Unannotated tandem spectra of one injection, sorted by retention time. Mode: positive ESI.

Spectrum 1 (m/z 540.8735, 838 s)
200.952	999
200.975	154
225.053	523
226.954	285
327.203	249
336.928	675
362.926	206
379.027	152
404.906	134
485.812	179

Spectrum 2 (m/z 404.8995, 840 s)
195.140	146
200.952	999
216.921	108
226.959	284
327.304	111
339.030	307
339.053	115
348.967	123
372.210	119
403.318	111

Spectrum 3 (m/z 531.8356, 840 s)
198.958	333
200.952	519
225.057	501
226.950	999
329.215	281
361.026	528
407.025	355
471.785	493
471.804	342
489.809	532

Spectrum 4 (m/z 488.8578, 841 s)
200.950	265
216.918	330
225.053	416
226.889	383
226.950	999
273.945	275
359.198	313
359.986	302
361.023	335
391.337	410

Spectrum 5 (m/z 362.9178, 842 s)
216.851	129
225.053	830
226.951	999
226.985	216
249.929	137
283.265	129
295.938	201
306.911	119
311.260	129
329.317	115

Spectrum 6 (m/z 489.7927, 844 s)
198.958	134
216.923	559
225.054	253
226.951	999
284.939	140
284.955	187
288.919	195
288.931	216
395.001	235
488.275	134

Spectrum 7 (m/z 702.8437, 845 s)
225.055	170
226.952	999
362.925	261
418.986	87
430.918	847
442.882	89
444.858	97
498.902	198
566.885	176
634.882	147

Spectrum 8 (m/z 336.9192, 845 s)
200.950	250
220.889	191
225.054	999
226.892	197
232.899	184
268.095	237
270.902	243
287.244	223
293.082	191
293.182	197

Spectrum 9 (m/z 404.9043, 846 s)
200.951	999
222.968	178
225.050	390
239.176	128
243.072	118
271.062	128
279.161	178
298.162	178
336.858	148
379.030	155

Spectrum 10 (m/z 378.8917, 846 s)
206.886	323
226.954	311
252.876	294
252.966	335
254.886	300
267.102	394
290.919	264
295.929	335
296.935	264
337.976	999

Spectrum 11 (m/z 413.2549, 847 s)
198.965	540
216.921	838
220.936	999
225.054	574
226.949	838
226.966	942
231.094	413
276.881	459
300.893	540
327.073	528

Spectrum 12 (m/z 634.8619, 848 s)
200.951	89
225.055	269
226.057	87
226.952	999
226.976	145
361.031	280
362.926	335
397.874	82
430.913	560
498.901	155

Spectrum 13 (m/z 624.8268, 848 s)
225.050	205
226.952	999
288.917	171
294.935	173
307.032	181
329.944	173
361.029	217
362.927	215
430.917	215
444.976	171

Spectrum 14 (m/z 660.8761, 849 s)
198.957	114
216.925	177
218.925	119
226.952	999
226.966	159
293.041	124
361.021	119
363.789	121
430.912	177
481.901	119

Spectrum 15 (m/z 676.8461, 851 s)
198.958	101
200.951	312
225.052	183
226.953	999
327.017	98
352.893	101
404.910	150
430.913	121
472.910	138
663.444	141

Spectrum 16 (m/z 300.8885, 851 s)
199.188	169
204.922	175
213.034	200
219.216	194
230.920	169
234.913	181
245.118	999
272.909	181
285.291	212
290.984	194

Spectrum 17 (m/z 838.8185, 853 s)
225.053	88
226.951	999
243.942	86
288.919	64
352.906	68
362.925	227
430.901	64
430.916	97
566.885	99
702.861	119

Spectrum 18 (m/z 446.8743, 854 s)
198.955	170
205.193	187
226.950	999
226.971	291
227.121	176
242.923	500
243.946	220
250.958	225
254.973	181
350.857	181

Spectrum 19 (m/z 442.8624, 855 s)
226.949	999
229.963	265
238.909	390
238.926	390
246.952	328
260.892	382
306.905	445
308.915	297
368.939	273
441.287	453

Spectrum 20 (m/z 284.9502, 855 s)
211.170	756
217.926	999
226.077	804
227.088	682
251.164	682
266.039	707
266.231	853
283.167	707
283.270	780
283.285	756

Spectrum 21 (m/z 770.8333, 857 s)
225.052	127
226.953	999
226.977	84
361.029	74
362.928	180
430.911	166
498.900	139
566.899	125
634.873	106
634.884	103

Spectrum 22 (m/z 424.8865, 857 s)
203.072	101
220.933	85
225.055	67
226.948	41
239.149	152
245.118	999
245.173	37
246.118	139
288.922	123
289.920	59

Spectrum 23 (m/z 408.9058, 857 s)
195.124	999
196.130	287
225.048	269
226.957	263
272.943	359
273.942	311
288.145	245
311.037	251
341.039	257
379.027	443

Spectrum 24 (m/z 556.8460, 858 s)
216.925	564
220.936	212
225.052	427
226.951	999
288.919	206
334.812	198
350.984	170
352.897	544
355.032	176
371.234	237

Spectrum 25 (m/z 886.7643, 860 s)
226.953	999
242.926	77
336.932	77
362.923	173
430.914	103
589.487	61
589.517	532
590.523	309
599.504	380
600.509	80

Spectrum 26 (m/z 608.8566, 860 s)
200.954	632
225.050	186
225.068	208
226.951	999
227.954	159
336.928	722
404.909	600
404.936	178
420.885	148
472.896	152

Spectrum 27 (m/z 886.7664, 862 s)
226.951	999
253.260	103
263.235	95
430.912	146
589.517	824
590.521	238
590.549	149
591.533	159
599.506	521
600.500	166

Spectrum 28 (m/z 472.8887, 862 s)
200.952	999
216.916	114
225.053	171
226.955	222
268.902	146
270.980	99
294.916	230
336.933	106
379.034	114
413.256	108

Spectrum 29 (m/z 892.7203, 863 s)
226.952	999
267.926	87
320.955	93
361.032	141
362.926	218
372.836	99
430.925	125
589.518	144
590.511	122
771.861	118

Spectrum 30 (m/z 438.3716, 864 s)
200.951	146
226.945	86
232.912	103
239.147	999
239.197	110
322.874	99
324.827	84
325.006	88
344.990	110
345.016	84

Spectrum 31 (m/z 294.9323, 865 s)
203.072	405
221.121	147
222.117	83
225.053	521
226.952	999
234.927	113
238.880	74
269.141	80
278.261	98
293.296	110

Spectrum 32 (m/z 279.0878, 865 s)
197.988	201
200.981	120
201.052	999
201.064	289
202.049	366
203.000	123
203.068	201
219.057	806
220.064	401
220.173	131

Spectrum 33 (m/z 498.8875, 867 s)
225.053	210
226.952	999
226.991	40
227.952	42
283.169	62
294.939	53
361.034	106
362.028	40
362.925	106
430.909	37

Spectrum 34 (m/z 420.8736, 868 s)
204.953	208
216.923	791
218.935	323
225.054	295
225.057	413
225.061	264
226.954	999
239.145	295
262.923	135
355.012	222

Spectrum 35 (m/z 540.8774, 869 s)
200.952	999
225.053	473
226.950	514
226.966	360
242.929	158
268.943	214
316.871	140
327.201	307
336.925	997
404.913	303

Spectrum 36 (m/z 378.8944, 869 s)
195.124	614
252.881	220
252.956	247
254.889	435
294.941	362
306.026	160
322.948	206
337.973	999
337.986	307
351.996	165

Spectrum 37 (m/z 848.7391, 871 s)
226.953	999
227.048	184
362.923	364
404.845	139
430.846	147
551.499	308
551.516	114
575.503	484
576.511	192
848.738	132

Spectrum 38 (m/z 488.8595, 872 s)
198.953	160
200.948	213
216.921	460
218.918	194
225.055	521
226.951	999
227.966	166
334.936	130
352.893	154
362.031	117

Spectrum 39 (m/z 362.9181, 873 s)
209.902	59
215.901	59
225.053	383
225.904	65
226.058	69
226.952	999
227.003	82
236.930	59
250.082	108
344.188	94

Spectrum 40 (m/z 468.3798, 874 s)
216.925	165
226.950	458
245.119	999
246.121	168
262.924	175
283.175	397
294.917	198
330.802	175
332.909	138
352.994	158

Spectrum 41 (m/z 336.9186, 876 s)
209.886	339
218.858	175
225.053	999
226.904	192
234.852	186
240.226	186
245.115	666
255.213	186
267.101	463
317.287	198

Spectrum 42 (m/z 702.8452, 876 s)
225.042	80
225.057	107
226.950	999
242.931	79
361.028	101
362.925	204
430.912	616
497.007	75
498.900	103
566.883	122

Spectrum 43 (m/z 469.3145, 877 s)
200.953	357
226.886	173
226.953	295
226.982	180
245.120	999
246.138	305
246.142	208
250.196	177
262.928	198
283.174	701

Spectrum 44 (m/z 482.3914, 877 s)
200.950	197
225.053	185
226.955	883
278.893	174
280.895	174
280.915	197
283.177	999
284.179	393
345.078	235
387.982	216

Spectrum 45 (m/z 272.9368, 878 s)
203.124	172
219.177	229
219.209	356
225.052	999
225.077	210
226.056	178
237.213	185
255.139	235
256.263	484
271.210	178

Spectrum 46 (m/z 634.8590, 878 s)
225.049	222
225.060	137
226.056	93
226.953	999
294.937	243
361.027	149
362.928	793
362.959	190
430.913	653
498.908	105

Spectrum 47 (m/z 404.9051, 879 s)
195.134	191
200.953	987
210.977	191
218.885	185
220.932	197
225.050	999
267.925	341
274.918	185
347.242	197
355.353	197

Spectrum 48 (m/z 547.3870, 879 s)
211.029	57
225.050	104
226.952	245
305.137	999
306.143	121
306.166	60
307.864	54
323.152	291
336.800	65
489.810	200

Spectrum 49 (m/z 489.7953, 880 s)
200.950	183
216.905	65
216.923	287
218.923	102
226.055	97
226.952	999
227.957	118
288.921	156
361.037	82
419.936	81

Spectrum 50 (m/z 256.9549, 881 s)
195.059	476
195.132	737
199.147	999
215.105	357
217.984	594
221.158	642
221.187	594
223.152	594
229.065	594
237.177	476

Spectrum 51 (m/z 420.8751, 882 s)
198.957	195
216.921	926
218.922	187
226.948	999
226.970	235
284.916	179
288.922	195
288.934	219
322.963	248
419.253	187

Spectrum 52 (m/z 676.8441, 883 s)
200.953	333
200.967	126
225.054	188
226.951	999
362.919	135
362.932	145
377.325	192
404.914	330
540.890	121
663.458	141

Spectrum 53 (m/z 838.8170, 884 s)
226.952	999
226.978	64
294.943	70
361.031	128
362.924	143
430.919	102
566.898	59
634.877	61
702.859	139
702.874	132

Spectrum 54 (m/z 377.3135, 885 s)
208.885	747
225.064	513
226.895	999
234.940	477
251.178	531
252.184	477
252.948	513
253.196	522
260.905	450
337.968	801

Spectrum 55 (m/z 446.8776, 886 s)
200.952	429
208.131	256
225.057	346
226.955	871
242.926	999
243.943	333
266.044	211
374.165	256
379.084	218
381.073	205

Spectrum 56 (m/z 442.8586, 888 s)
226.954	999
238.911	290
240.898	345
246.943	395
262.925	370
282.971	247
288.922	345
338.799	216
377.005	259
441.297	574

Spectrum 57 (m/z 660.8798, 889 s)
225.053	382
226.895	147
226.949	999
254.896	147
361.031	207
398.840	153
404.916	153
565.310	141
584.903	141
592.804	153

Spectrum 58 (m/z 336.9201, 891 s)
202.884	215
207.128	215
225.050	999
244.205	197
245.118	927
259.096	180
262.860	180
267.109	568
268.103	185
269.888	215

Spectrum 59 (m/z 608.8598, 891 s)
200.950	993
225.054	407
226.951	999
267.102	160
309.281	186
336.926	692
404.920	323
472.898	252
472.984	158
564.980	129

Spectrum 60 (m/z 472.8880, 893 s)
200.950	999
200.967	201
225.055	214
226.952	501
251.803	123
254.886	105
294.904	132
294.916	162
294.928	105
336.917	142

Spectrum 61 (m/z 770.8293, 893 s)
216.923	84
225.053	159
226.950	999
227.949	63
294.934	58
361.026	53
362.923	133
430.911	166
498.901	161
566.892	78

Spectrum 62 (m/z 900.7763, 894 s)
226.951	999
226.972	230
242.926	145
263.239	271
288.921	154
599.505	739
603.534	748
603.556	465
604.534	373
604.540	368

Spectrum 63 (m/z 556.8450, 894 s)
225.052	458
226.952	999
265.045	211
284.911	171
288.924	337
327.022	311
352.898	451
354.817	169
362.924	278
371.227	171

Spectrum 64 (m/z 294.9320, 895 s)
203.063	165
203.073	470
221.001	121
225.053	999
225.092	187
226.048	169
226.950	742
227.048	195
278.189	165
293.187	118

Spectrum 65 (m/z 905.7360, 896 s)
226.952	999
362.922	126
600.508	260
603.531	219
604.543	252
605.549	136
621.468	126
625.515	237
901.797	126
902.827	153

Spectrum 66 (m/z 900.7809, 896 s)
226.951	712
263.240	262
430.913	109
599.501	533
600.508	320
603.540	999
604.541	386
605.538	125
605.557	106
883.775	105

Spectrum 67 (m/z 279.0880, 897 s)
200.003	67
201.048	999
202.048	70
202.993	85
203.074	126
219.057	431
220.064	61
223.097	61
226.890	61
254.944	97

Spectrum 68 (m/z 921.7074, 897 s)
200.952	52
226.951	999
227.110	50
227.957	106
242.923	81
288.923	51
362.910	58
362.925	96
404.916	54
430.910	147

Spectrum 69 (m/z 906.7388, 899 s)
226.953	999
288.920	157
288.926	159
361.033	263
362.921	216
362.925	164
430.913	161
603.540	143
625.511	236
626.518	129

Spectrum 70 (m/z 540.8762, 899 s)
200.951	962
225.054	345
226.952	999
327.203	658
330.841	325
336.925	979
361.029	161
362.933	284
403.076	145
404.911	212

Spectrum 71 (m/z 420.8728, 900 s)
216.921	774
218.948	235
219.213	118
225.056	346
226.052	175
226.952	999
239.147	215
318.931	148
331.137	128
355.016	138

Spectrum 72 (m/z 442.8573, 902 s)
202.120	264
226.953	297
238.907	363
238.922	446
261.012	264
264.904	272
306.894	850
308.896	595
344.992	999
413.929	289

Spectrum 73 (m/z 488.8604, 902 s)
198.955	280
200.949	231
216.919	874
218.919	134
225.051	393
226.951	999
226.979	149
288.914	140
387.831	137
471.791	204

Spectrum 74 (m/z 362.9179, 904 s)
203.054	72
212.871	72
225.044	331
225.056	350
226.053	322
226.950	999
226.980	88
241.983	86
300.981	77
330.154	74

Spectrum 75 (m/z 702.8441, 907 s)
225.054	129
226.954	999
294.940	80
361.020	109
361.030	88
362.923	310
430.912	699
497.005	58
498.906	118
566.896	68

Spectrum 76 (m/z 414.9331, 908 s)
210.980	218
220.939	119
225.053	188
226.952	999
236.072	178
262.932	139
325.012	175
327.068	162
345.073	129
413.261	439

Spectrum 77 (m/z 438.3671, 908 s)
220.930	95
226.953	97
232.912	170
234.915	93
239.149	999
240.157	262
300.897	109
325.025	113
344.992	87
371.162	141

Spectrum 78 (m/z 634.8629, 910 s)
225.053	414
226.952	999
226.973	72
294.939	83
361.031	196
362.926	762
430.913	577
457.892	72
497.016	79
498.896	71

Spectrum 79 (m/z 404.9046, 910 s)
195.118	346
200.953	999
200.971	333
216.921	179
225.053	221
226.954	208
240.988	196
335.033	187
339.032	212
360.335	175

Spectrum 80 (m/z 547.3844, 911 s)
211.026	117
226.956	525
305.138	999
306.138	186
306.151	230
307.002	125
323.145	222
325.007	122
361.028	124
435.041	112

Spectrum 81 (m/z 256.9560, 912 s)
198.127	817
198.948	696
199.173	878
209.111	817
213.099	696
222.183	908
223.063	968
239.221	878
241.109	999
255.215	817

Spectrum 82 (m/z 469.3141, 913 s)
200.949	452
226.948	404
245.124	999
262.918	500
263.934	271
283.173	452
283.206	282
284.179	414
288.924	319
294.923	292

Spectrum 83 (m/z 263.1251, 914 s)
196.991	97
202.128	114
203.071	999
204.077	237
205.071	104
207.004	97
213.027	120
213.186	97
231.043	97
246.144	114

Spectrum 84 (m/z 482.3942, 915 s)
210.990	102
225.046	102
225.059	183
226.950	408
245.117	98
283.174	999
283.196	258
283.236	114
284.177	218
387.986	104

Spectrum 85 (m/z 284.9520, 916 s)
196.978	492
203.031	369
213.166	507
216.948	369
225.051	999
225.072	430
225.095	477
245.118	815
251.181	492
271.217	430

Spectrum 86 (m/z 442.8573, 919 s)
203.069	248
225.055	292
226.953	999
227.957	273
236.979	267
264.920	273
294.885	323
304.970	304
306.895	279
441.310	379

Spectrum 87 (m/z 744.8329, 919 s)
200.953	556
225.051	144
226.952	999
242.925	113
336.928	138
362.925	166
379.024	108
472.902	231
569.374	126
608.888	192

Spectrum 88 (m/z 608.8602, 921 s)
200.953	999
216.915	306
225.051	663
226.953	941
226.969	283
226.981	154
336.937	490
404.914	437
472.900	391
498.902	163

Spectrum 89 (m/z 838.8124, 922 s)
216.923	65
216.938	64
225.050	92
226.951	999
226.973	132
226.978	91
362.924	224
430.904	153
498.905	96
566.886	139

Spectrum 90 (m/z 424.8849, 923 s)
203.073	191
220.935	181
226.953	61
226.958	56
239.149	108
245.118	999
245.144	77
246.120	227
263.134	56
288.923	167

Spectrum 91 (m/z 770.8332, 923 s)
225.052	102
226.952	999
226.993	123
227.957	135
361.025	85
361.036	81
362.921	130
430.915	111
498.896	242
566.888	166

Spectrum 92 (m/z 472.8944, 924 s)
200.953	999
218.918	130
225.052	270
226.949	292
261.007	132
268.908	150
293.037	132
294.918	144
336.934	114
361.024	120

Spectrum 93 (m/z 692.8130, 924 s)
200.953	121
216.925	99
225.054	240
226.951	999
354.904	95
362.921	139
420.881	115
430.904	112
430.910	114
488.869	84

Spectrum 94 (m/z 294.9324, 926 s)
203.069	351
203.080	280
221.083	213
225.041	182
225.052	438
225.064	213
226.950	999
227.957	174
237.116	142
244.089	209

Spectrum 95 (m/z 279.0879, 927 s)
197.128	85
201.045	999
201.061	423
207.990	98
209.142	87
219.057	637
228.068	74
236.033	74
244.090	87
249.152	77

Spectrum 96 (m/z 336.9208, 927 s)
208.887	229
225.042	587
225.051	869
225.068	259
236.224	282
245.116	999
255.964	206
295.931	328
296.985	206
319.166	244

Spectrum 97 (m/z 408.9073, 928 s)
195.129	999
204.954	560
225.063	198
226.953	724
226.971	232
272.950	270
272.965	174
338.870	179
343.129	232
381.045	164

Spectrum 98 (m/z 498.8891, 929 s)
225.054	175
226.952	999
226.985	49
227.962	28
283.174	34
293.043	50
294.941	49
361.031	61
362.928	118
430.917	33

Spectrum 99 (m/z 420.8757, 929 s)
200.950	204
216.921	739
217.080	221
218.918	510
225.055	489
226.955	999
226.974	179
226.995	191
239.155	174
322.963	213

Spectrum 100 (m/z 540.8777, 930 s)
200.952	502
225.056	365
226.950	401
265.043	159
327.201	449
330.848	219
336.807	102
336.925	999
336.956	117
404.915	311

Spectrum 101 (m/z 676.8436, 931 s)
200.950	360
200.959	381
225.050	356
226.951	999
311.040	301
336.922	224
361.027	166
362.927	212
404.912	363
472.902	406

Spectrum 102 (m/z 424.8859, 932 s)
203.071	111
216.921	33
220.933	94
226.952	71
239.148	112
245.118	999
246.119	159
247.124	43
263.128	45
288.925	106

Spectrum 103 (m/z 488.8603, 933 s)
200.952	268
216.923	701
225.049	463
226.952	999
227.956	195
282.889	169
328.829	154
352.901	184
429.796	176
440.052	275

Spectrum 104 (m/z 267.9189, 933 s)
204.144	258
213.128	183
218.097	208
225.050	999
225.226	258
226.959	250
235.136	200
251.123	183
266.136	150
266.289	175

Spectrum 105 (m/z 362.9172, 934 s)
206.043	89
207.136	92
225.054	395
226.060	343
226.950	999
231.090	89
248.983	86
295.959	139
311.908	84
361.323	120

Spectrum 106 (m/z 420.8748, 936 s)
200.954	255
216.922	839
225.051	340
226.952	999
226.972	292
252.949	181
349.104	191
351.006	186
383.352	202
419.317	308

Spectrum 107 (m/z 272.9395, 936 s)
203.068	183
204.957	218
208.206	183
209.117	169
221.124	218
225.054	999
226.057	225
227.149	218
238.041	232
271.129	190

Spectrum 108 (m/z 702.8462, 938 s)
200.957	85
225.054	192
226.952	999
226.985	80
336.929	57
361.024	127
362.925	131
430.915	558
498.911	111
566.902	130

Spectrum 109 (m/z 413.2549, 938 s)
210.980	318
220.948	146
226.953	999
294.939	203
301.138	186
345.078	455
369.966	217
387.990	221
411.264	150
413.249	159

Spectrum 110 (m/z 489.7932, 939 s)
216.924	609
218.922	157
226.950	999
227.000	122
227.049	133
284.953	133
288.917	227
293.040	133
318.965	133
362.926	125

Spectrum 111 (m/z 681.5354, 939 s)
225.054	180
226.953	999
226.967	164
361.026	155
362.927	478
379.015	172
379.337	182
495.258	232
663.446	375
664.436	190

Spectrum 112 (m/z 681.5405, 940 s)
225.050	197
226.952	999
226.974	143
226.988	111
303.228	363
361.037	128
439.200	207
495.261	137
663.450	121
664.461	150

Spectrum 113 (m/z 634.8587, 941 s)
225.060	98
226.952	999
361.032	167
362.926	585
362.972	50
430.912	315
430.940	88
431.919	64
451.001	51
498.907	72

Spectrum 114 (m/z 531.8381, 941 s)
225.055	536
226.950	999
227.957	146
329.218	293
336.809	152
361.027	152
362.924	186
471.795	264
489.810	282
515.410	340

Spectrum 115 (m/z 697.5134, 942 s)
216.922	246
220.935	333
225.050	549
225.066	268
226.947	999
288.922	333
336.931	221
362.923	202
424.882	191
424.897	306

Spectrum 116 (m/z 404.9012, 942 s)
195.151	166
200.952	999
212.947	166
216.921	161
243.017	147
260.994	157
267.094	267
339.166	143
349.205	152
386.169	143

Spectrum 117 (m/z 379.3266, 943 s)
195.120	999
203.074	811
208.881	646
226.892	458
242.926	323
253.195	341
264.931	306
295.963	323
337.975	411
377.338	311

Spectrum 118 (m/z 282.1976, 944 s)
195.186	172
196.918	155
198.923	161
201.935	184
206.005	207
221.101	178
225.054	253
250.176	999
253.104	178
280.106	448
